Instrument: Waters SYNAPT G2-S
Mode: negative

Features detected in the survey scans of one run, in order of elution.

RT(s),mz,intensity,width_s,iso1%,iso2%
239,123.033,5.4e2,6,-,-
240,272.015,3.6e3,5,7,-
240,204.028,2.6e3,6,8,-
240,138.056,2.5e3,5,-,-
240,340.002,1.2e3,4,-,-
240,265.999,7.6e2,4,-,-
240,407.989,7.5e2,7,-,-
240,475.978,5.7e2,6,-,-
240,333.986,4.6e2,4,-,-
240,401.973,4.4e2,8,-,-
241,543.963,4.7e2,10,-,-
241,443.192,4.6e2,3,30,-
242,144.046,4.4e2,11,-,-
244,258.038,3.2e3,6,12,-
244,190.051,1.2e3,5,-,-
244,394.012,8.7e2,4,-,-
244,326.025,8.5e2,5,-,-
244,280.021,5.8e2,7,-,-
244,212.033,5.0e2,5,-,-
244,415.994,4.7e2,6,-,-
244,483.983,4.7e2,5,-,-
245,449.168,1.1e3,5,-,-
246,293.114,4.0e3,12,11,-
246,383.083,2.7e3,7,17,-
246,519.057,8.1e2,7,-,-
246,380.144,7.6e2,7,-,-
246,377.067,5.6e2,11,-,-
246,587.047,4.6e2,5,-,-
246,723.019,4.4e2,5,-,-
246,655.033,4.3e2,10,-,-
247,451.071,1.5e3,5,-,-
247,275.104,1.5e3,11,-,-
247,358.162,9.8e2,8,29,-
247,164.072,5.7e2,6,-,-
247,201.040,4.1e2,7,-,-
248,273.128,6.3e2,5,-,-
248,305.071,6.1e2,7,-,-
248,534.843,4.5e2,15,-,-
250,293.078,2.0e3,5,12,-
250,354.061,4.8e2,11,-,-
250,295.127,4.1e2,20,-,-
251,256.080,2.4e3,12,13,-
251,433.114,1.9e3,5,27,-
251,218.086,1.1e3,9,-,-
251,289.885,5.4e2,33,-,-
251,144.103,5.0e2,7,-,-
251,324.067,4.5e2,10,-,-
251,272.044,4.2e2,10,-,-
252,286.073,3.8e3,9,13,6
252,732.287,2.1e3,5,31,-
252,754.269,1.1e3,5,-,-
252,776.250,7.9e2,5,47,-
252,178.051,6.4e2,13,-,-
252,422.046,5.8e2,11,-,-
252,368.170,5.7e2,7,-,-
252,254.925,5.0e2,12,-,-
252,291.084,4.6e2,5,-,-
252,206.046,4.5e2,20,-,-
252,490.034,4.5e2,9,-,-
253,227.140,8.6e2,17,-,-
253,259.055,5.2e2,9,-,-
255,398.867,4.9e2,27,-,-
256,342.087,3.4e3,6,18,6
256,107.036,5.8e2,10,-,-
256,291.044,5.0e2,8,-,-
257,168.989,1.3e3,18,-,-
257,424.183,6.3e2,19,-,-
257,592.873,4.2e2,27,-,-
258,233.000,7.1e2,9,-,-
258,300.988,6.9e2,11,-,-
260,368.975,5.2e2,13,-,-
260,232.924,5.2e2,23,-,-
260,436.962,4.7e2,11,-,-
261,293.078,1.5e3,5,-,-
261,272.020,9.9e2,11,-,-
262,261.034,3.3e3,4,-,-
262,256.062,1.5e3,8,-,-
262,188.076,6.0e2,5,-,-
263,163.034,6.9e2,11,-,-
263,290.949,4.9e2,9,-,-
263,342.167,4.7e2,16,-,-
263,252.088,4.2e2,11,-,-
264,393.080,1.2e3,8,-,-
264,483.049,6.6e2,8,-,-
264,272.024,5.5e2,8,-,-
266,415.062,9.9e2,9,36,-
266,446.165,7.0e2,15,-,-
266,181.045,6.2e2,15,-,-
266,213.039,6.1e2,10,-,-
266,220.029,5.6e2,8,-,-
268,465.234,4.0e2,7,-,-
270,518.870,8.6e2,85,-,-
270,327.008,6.3e2,14,-,-
271,654.844,4.5e2,37,-,-
271,573.231,4.4e2,7,-,-
272,259.022,5.1e2,15,-,-
272,656.884,4.4e2,58,-,-
273,733.290,1.2e3,4,25,-
273,274.030,6.5e2,5,-,-
273,89.025,5.0e2,10,-,-
274,460.025,1.2e3,7,-,-
274,537.221,8.8e2,7,-,-
274,240.872,4.4e2,23,-,-
274,521.994,4.1e2,7,-,-
275,188.075,2.7e3,6,-,-
275,392.038,1.8e3,6,13,-
275,399.139,1.3e3,5,-,-
275,318.032,8.9e2,7,-,-
275,324.050,7.8e2,6,-,-
275,528.012,6.6e2,8,-,-
275,596.001,5.8e2,5,-,-
275,386.020,5.5e2,7,-,-
275,454.007,4.8e2,5,-,-
275,246.034,4.7e2,7,-,-
275,300.089,4.5e2,7,-,-
277,273.127,8.9e2,8,16,-
278,343.074,5.2e2,15,-,-
279,131.062,2.6e3,11,17,-
279,360.914,6.3e2,84,-,-
279,330.880,4.4e2,57,-,-
280,394.161,5.9e2,5,-,-
280,314.908,4.4e2,24,-,-
280,470.207,4.2e2,11,-,-
282,354.107,2.2e3,6,26,-
282,332.125,1.9e3,5,23,-
282,422.092,1.1e3,3,-,-
282,275.050,9.6e2,6,-,-
282,490.082,7.8e2,4,-,-
282,178.933,4.6e2,49,-,-
283,128.036,6.7e2,12,-,-
283,131.071,5.1e2,9,-,-
284,168.989,1.7e3,44,-,-
285,255.089,1.3e3,5,-,-
285,375.130,8.3e2,7,-,-
285,382.895,6.3e2,75,-,-
288,581.248,1.3e3,5,-,-
289,295.130,6.6e2,9,-,-
290,241.119,1.4e3,9,-,-
290,461.066,9.8e2,7,-,-
290,204.015,4.8e2,12,-,-
291,439.084,1.8e3,5,-,-
291,285.170,1.6e3,7,-,-
291,353.158,6.3e2,4,-,-
291,529.054,5.1e2,7,-,-
292,384.935,2.2e3,158,-,-
292,232.925,5.7e2,32,-,-
293,588.897,1.1e3,22,-,-
293,366.929,6.2e2,7,-,-
293,249.963,4.7e2,15,-,-
294,310.931,1.7e3,157,-,-
294,520.909,1.3e3,137,-,-
295,460.038,6.9e2,4,-,-
295,456.899,5.2e2,32,-,-
295,254.918,4.1e2,20,-,-
296,207.012,1.9e3,12,18,-
296,370.069,1.9e3,5,-,-
296,392.051,9.6e2,7,19,-
296,243.022,4.3e2,5,-,-
297,436.173,2.5e3,5,-,-
297,162.026,2.3e3,6,-,-
297,458.155,1.8e3,5,21,-
297,418.162,1.5e3,5,25,-
297,221.040,1.2e3,6,-,-
297,526.142,8.1e2,4,-,-
299,450.883,9.2e2,67,-,-
299,514.233,4.2e2,8,-,-
299,895.908,4.2e2,7,-,-
300,272.003,2.7e3,9,15,14
300,625.274,1.4e3,6,-,-
300,204.016,1.2e3,9,-,-
300,228.070,6.8e2,5,-,-
300,175.960,5.4e2,20,-,-
301,224.938,1.0e3,77,-,-
301,194.905,7.9e2,124,-,-
301,293.063,6.1e2,7,-,-
301,407.978,5.4e2,8,-,-
302,146.961,1.2e3,137,-,-
302,588.242,9.9e2,7,34,-
304,329.112,5.5e2,7,-,-
304,306.919,4.4e2,30,-,-
304,398.869,4.0e2,14,-,-
305,378.918,2.0e3,150,-,-
305,588.897,1.0e3,60,-,-
305,261.125,6.4e2,10,-,-
305,466.854,4.0e2,20,-,-
305,427.217,4.0e2,7,-,-
306,298.943,6.9e2,38,-,-
306,150.916,5.4e2,33,-,-
307,452.922,2.0e3,158,-,-
308,130.966,2.6e3,159,-,-
308,836.376,7.6e2,5,-,-
308,172.958,6.7e2,8,-,-
308,447.191,5.9e2,9,-,-
308,102.957,5.3e2,78,-,-
308,469.174,4.2e2,8,-,-
310,406.158,7.6e2,8,-,-
310,292.926,7.0e2,40,-,-
311,242.944,2.8e3,158,-,-
311,384.178,9.8e2,13,29,-
311,669.300,9.2e2,5,32,-
311,404.193,8.2e2,5,34,-
311,586.857,6.1e2,73,-,-
311,366.932,4.5e2,22,-,-
311,372.176,4.2e2,7,-,-
311,163.041,4.2e2,7,-,-
311,472.179,4.2e2,7,-,-
312,765.387,1.6e3,7,34,-
312,444.867,4.1e2,44,-,-
312,186.114,4.0e2,5,-,-
312,119.050,4.0e2,8,-,-
313,833.372,9.0e2,5,29,-
314,558.258,6.4e2,8,34,-
315,307.111,1.2e3,5,19,-
315,321.095,6.4e2,8,-,-
315,426.021,6.0e2,6,-,-
315,426.923,4.0e2,31,-,-
316,290.047,3.5e3,6,15,-
316,222.059,9.2e2,6,-,-
316,826.404,4.0e2,6,-,-
317,582.880,6.3e2,112,-,-
317,254.050,5.1e2,12,-,-
317,352.017,5.0e2,5,-,-
317,656.886,4.4e2,24,-,-
318,364.180,3.7e3,7,16,-
318,530.279,4.3e2,8,-,-
318,366.928,4.2e2,7,-,-
318,317.061,4.0e2,7,-,-
319,180.973,3.0e3,159,-,-
319,284.080,6.9e2,7,-,-
319,166.910,6.1e2,8,-,-
320,304.914,9.1e2,112,-,-
320,713.328,6.1e2,6,-,-
320,471.245,5.6e2,5,-,-
320,164.927,4.1e2,30,-,-
322,165.056,5.6e2,7,-,-
323,410.132,1.6e3,4,28,29
323,446.905,1.1e3,129,-,-
323,199.007,9.2e2,11,-,-
323,218.083,8.2e2,5,-,-
323,232.922,5.1e2,12,-,-
323,336.108,4.2e2,7,-,-
323,422.036,4.0e2,8,-,-
324,428.051,6.8e2,9,-,-
325,427.206,1.8e3,4,-,-
325,158.119,1.7e3,5,-,-
325,338.083,1.5e3,6,-,-
325,406.070,1.3e3,9,-,-
325,474.058,1.2e3,6,16,-
325,332.066,9.2e2,5,-,-
325,542.045,8.6e2,6,-,-
325,130.087,8.0e2,7,-,-
325,199.007,7.9e2,11,-,-
325,610.033,7.1e2,8,-,-
325,400.054,5.9e2,9,-,-
325,286.061,5.8e2,11,-,-
325,260.067,5.7e2,8,-,-
325,678.019,5.2e2,5,-,-
325,316.093,4.7e2,4,-,-
325,360.065,4.6e2,5,-,-
325,602.281,4.4e2,5,-,-
325,314.121,4.0e2,5,-,-
327,359.124,1.5e3,4,25,-
327,346.071,1.3e3,9,-,-
327,381.105,8.3e2,4,-,-
327,403.088,7.2e2,5,-,-
327,315.135,6.4e2,3,-,-
327,602.287,4.5e2,7,-,-
328,439.048,7.0e2,8,-,-
329,586.857,5.6e2,43,-,-
329,206.083,5.4e2,7,-,-
330,637.327,9.5e2,6,26,-
330,195.064,9.0e2,12,-,-
330,173.082,7.1e2,10,-,-
330,705.313,6.3e2,6,-,-
330,757.351,6.1e2,6,-,-
330,362.164,5.2e2,6,-,-
330,340.136,4.7e2,6,-,-
331,333.007,3.6e3,7,18,-
331,253.051,1.5e3,9,18,-
331,386.192,8.4e2,5,-,-
331,368.184,5.5e2,7,-,-
331,263.051,4.3e2,12,-,-
332,408.173,7.5e2,6,-,-
334,524.884,5.3e2,7,-,-
334,487.157,4.2e2,4,-,-
335,296.093,1.2e3,4,-,-
335,196.134,7.5e2,4,-,-
335,274.112,6.6e2,4,-,-
335,364.083,5.5e2,4,-,-
335,515.270,5.0e2,4,-,-
335,592.872,4.1e2,27,-,-
335,299.998,4.1e2,12,-,-
336,398.867,4.9e2,22,-,-
336,254.918,4.3e2,9,-,-
336,232.011,4.0e2,7,-,-
337,306.918,5.2e2,27,-,-
339,205.044,1.1e3,5,23,-
339,801.377,9.6e2,3,-,-
339,177.050,8.7e2,6,15,-
339,281.249,8.1e2,25,-,-
341,528.263,1.1e3,5,23,-
341,372.068,1.0e3,7,-,-
341,440.054,6.9e2,7,-,-
341,240.911,4.9e2,20,-,-
341,348.149,4.4e2,7,-,-
341,644.015,4.2e2,5,-,-
341,330.914,4.1e2,22,-,-
342,88.040,1.0e3,6,-,-
342,462.036,4.8e2,7,-,-
342,434.039,4.6e2,5,-,-
342,147.046,4.3e2,5,-,-
343,187.035,4.5e2,9,-,-
344,295.082,7.2e2,4,-,-
344,420.124,4.9e2,4,-,-
346,559.297,8.8e2,4,-,-
346,602.828,4.3e2,8,-,-
347,204.067,1.1e3,8,-,-
347,238.931,4.7e2,56,-,-
347,690.332,4.7e2,5,-,-
347,272.054,4.0e2,7,-,-
348,512.268,2.1e3,5,29,-
348,147.056,1.4e3,7,-,-
348,249.963,4.3e2,13,-,-
349,217.108,5.9e2,5,-,-
349,309.132,5.5e2,3,-,-
349,514.282,5.0e2,7,-,-
350,889.432,6.7e2,4,-,-
352,146.048,1.1e3,10,-,-
352,280.065,1.0e3,6,-,-
353,162.026,1.9e3,16,-,-
353,420.123,9.6e2,8,-,-
353,442.105,4.7e2,8,-,-
354,325.058,2.2e3,6,-,-
354,388.995,2.0e3,11,-,-
354,390.994,1.4e3,10,-,-
354,734.361,4.4e2,5,-,-
354,650.867,4.0e2,31,-,-
355,349.056,7.3e2,4,-,-
355,343.089,7.0e2,7,-,-
355,231.022,4.8e2,6,-,-
355,265.118,4.4e2,4,-,-
355,254.925,4.2e2,18,-,-
356,275.103,2.0e3,7,-,-
356,598.267,1.0e3,4,-,-
356,178.021,8.9e2,5,-,-
356,177.050,8.1e2,6,-,-
356,137.025,4.3e2,26,-,-
358,721.400,5.0e2,4,-,-
358,389.999,4.1e2,10,-,-
359,455.190,3.0e3,4,24,-
359,131.061,1.9e3,9,-,-
359,523.177,7.8e2,4,-,-
359,405.213,6.3e2,4,-,-
360,568.255,1.4e3,4,38,-
360,202.091,1.3e3,4,-,-
360,406.052,7.1e2,4,-,-
360,513.270,4.3e2,3,-,-
361,679.375,1.4e3,4,-,-
361,144.046,8.8e2,11,-,-
361,647.348,6.8e2,4,-,-
362,633.292,5.8e2,5,-,-
362,257.083,5.1e2,8,-,-
363,343.025,1.6e3,7,27,-
363,574.257,1.0e3,6,-,-
363,666.240,5.9e2,5,-,-
363,808.231,5.8e2,5,-,-
364,506.270,3.9e3,6,23,-
364,672.255,2.3e3,6,30,-
364,484.288,2.1e3,6,17,-
364,740.242,1.3e3,6,-,-
364,349.002,1.2e3,7,27,-
364,269.045,8.7e2,7,-,-
364,512.269,7.7e2,10,-,-
364,149.061,4.7e2,6,-,-
365,906.376,1.7e3,5,-,-
365,860.371,1.6e3,7,-,-
365,417.119,1.4e3,8,-,-
365,204.067,5.8e2,6,-,-
365,439.101,5.4e2,7,-,-
366,676.335,2.1e3,4,30,-
366,808.376,9.0e2,7,-,-
366,691.375,6.4e2,4,-,-
367,124.007,5.4e2,18,-,-
368,524.888,4.3e2,36,-,-
368,332.154,4.3e2,4,-,-
370,498.252,3.9e3,4,-,-
370,836.372,1.3e3,9,62,-
370,339.055,7.9e2,5,-,-
370,341.071,4.5e2,5,-,-
370,130.088,4.2e2,18,-,-
371,767.427,3.6e3,4,30,-
371,598.266,2.6e3,4,35,-
371,351.054,1.0e3,12,-,-
371,303.138,8.2e2,4,-,-
371,191.075,5.7e2,4,-,-
371,440.256,4.5e2,6,-,-
372,808.316,1.5e3,3,-,-
372,154.947,8.1e2,103,-,-
372,279.124,4.6e2,13,-,-
373,830.295,8.0e2,5,-,-
